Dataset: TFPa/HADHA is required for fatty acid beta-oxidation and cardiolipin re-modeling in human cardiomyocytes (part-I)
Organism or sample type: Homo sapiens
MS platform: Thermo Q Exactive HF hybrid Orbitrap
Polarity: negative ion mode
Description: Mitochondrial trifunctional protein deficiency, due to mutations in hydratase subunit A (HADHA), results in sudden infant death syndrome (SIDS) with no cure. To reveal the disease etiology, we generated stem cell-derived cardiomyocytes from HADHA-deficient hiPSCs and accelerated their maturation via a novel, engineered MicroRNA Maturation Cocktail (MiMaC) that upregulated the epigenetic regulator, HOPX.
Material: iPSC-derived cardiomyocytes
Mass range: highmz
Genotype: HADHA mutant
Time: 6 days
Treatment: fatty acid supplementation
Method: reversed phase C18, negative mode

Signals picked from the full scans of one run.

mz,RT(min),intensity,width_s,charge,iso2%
1892.907,4.60,2.2e4,4,-,-
1888.375,4.60,2.1e4,1,-,-
1486.610,4.60,2.0e4,5,1,-
1906.387,4.60,1.9e4,1,-,-
1509.087,4.60,1.8e4,1,1,-
1875.392,4.60,1.7e4,3,-,-
1341.021,4.60,1.7e4,1,1,-
1886.894,4.60,1.6e4,2,-,-
1874.879,4.60,1.5e4,1,-,-
1898.901,4.60,1.5e4,5,-,-
1448.620,4.60,6.0e4,3,-,-
1865.904,4.60,2.8e4,4,-,-
1459.115,4.61,8.1e4,4,2,-
1853.898,4.61,2.7e4,4,-,-
1863.899,4.61,2.6e4,4,2,-
1623.194,4.61,2.3e4,1,1,-
1860.405,4.61,2.3e4,4,-,-
1868.389,4.61,2.2e4,1,-,-
1821.409,4.61,2.1e4,3,-,-
1335.061,4.61,2.1e4,3,-,-
1862.402,4.61,2.0e4,2,-,-
1498.617,4.61,1.9e4,4,-,-
1784.887,4.61,1.9e4,2,-,-
1882.407,4.61,1.9e4,4,-,-
1445.111,4.61,1.7e4,5,1,-
1882.904,4.61,1.6e4,2,-,-
1903.893,4.61,1.6e4,1,-,-
1374.031,4.61,1.6e4,2,1,59
1319.038,4.61,1.1e5,4,-,-
1799.400,4.61,1.1e5,3,-,-
1549.150,4.61,7.6e4,5,-,-
1600.135,4.61,6.5e4,5,-,-
1494.109,4.61,6.3e4,5,-,-
1473.621,4.61,6.1e4,3,-,-
1838.901,4.61,5.0e4,3,1,70
1858.419,4.61,4.5e4,4,-,-
1858.912,4.61,4.4e4,4,1,44
1819.910,4.61,4.2e4,4,-,-
1828.407,4.61,4.2e4,4,-,-
1840.397,4.61,4.1e4,3,1,-
1406.136,4.61,3.5e4,4,-,-
1831.900,4.61,3.4e4,4,1,55
1877.907,4.61,2.9e4,4,-,-
1884.915,4.61,2.9e4,4,1,-
1433.606,4.61,2.9e4,3,-,-
1853.398,4.61,2.8e4,4,1,-
1826.907,4.61,2.7e4,4,1,-
1892.410,4.61,2.5e4,4,-,-
1876.403,4.61,2.5e4,4,-,-
1788.416,4.61,2.4e4,2,-,-
1833.395,4.61,2.4e4,3,1,-
1774.403,4.61,2.3e4,2,-,-
1814.902,4.61,2.2e4,2,-,-
1885.410,4.61,2.2e4,4,1,99
1847.902,4.61,1.9e4,3,-,-
1415.061,4.61,1.9e4,3,-,-
1461.620,4.61,1.9e4,5,-,-
1792.391,4.61,1.9e4,3,1,-
1889.407,4.61,1.6e4,4,1,-
1470.613,4.61,1.6e4,3,2,-
1919.401,4.61,1.6e4,1,-,-
1435.620,4.61,1.5e4,4,-,-
1866.405,4.61,2.8e4,4,-,-
1825.398,4.61,5.7e4,3,1,-
1779.414,4.61,4.8e4,3,1,-
1847.397,4.61,2.2e4,4,-,-
1774.902,4.61,2.0e4,3,1,-
1466.629,4.61,1.9e4,3,-,-
1824.900,4.62,7.2e4,4,1,-
1404.128,4.62,6.9e4,5,1,-
1805.405,4.62,6.0e4,4,1,39
1837.902,4.62,5.2e4,4,-,-
1805.904,4.62,5.0e4,3,-,-
1839.400,4.62,4.5e4,4,-,-
1444.108,4.62,4.4e4,5,-,-
1434.108,4.62,4.3e4,3,1,20
1832.399,4.62,3.2e4,3,-,-
1863.400,4.62,3.0e4,4,-,-
1873.910,4.62,2.3e4,4,-,-
1868.404,4.62,2.3e4,4,-,-
1868.905,4.62,2.2e4,4,1,105
1398.040,4.62,2.0e4,3,1,-
1855.407,4.62,1.9e4,4,2,-
1713.870,4.62,1.7e4,3,-,-
1849.416,4.62,7.2e4,3,2,-
1333.054,4.62,5.5e4,4,1,-
1622.140,4.62,3.8e4,4,1,-
1883.416,4.62,3.0e4,3,1,-
1891.414,4.62,2.9e4,4,-,-
1859.409,4.62,2.9e4,4,-,-
1820.913,4.62,2.6e4,3,1,-
1800.903,4.62,2.6e4,3,2,-
1775.403,4.62,1.7e4,3,-,-
1906.408,4.62,1.6e4,2,-,-
1824.404,4.62,9.7e4,3,-,-
1471.619,4.62,8.5e4,4,1,-
1320.042,4.62,8.2e4,4,1,-
1458.618,4.62,5.8e4,3,-,-
1822.405,4.62,5.4e4,3,2,-
1800.403,4.62,5.2e4,3,1,-
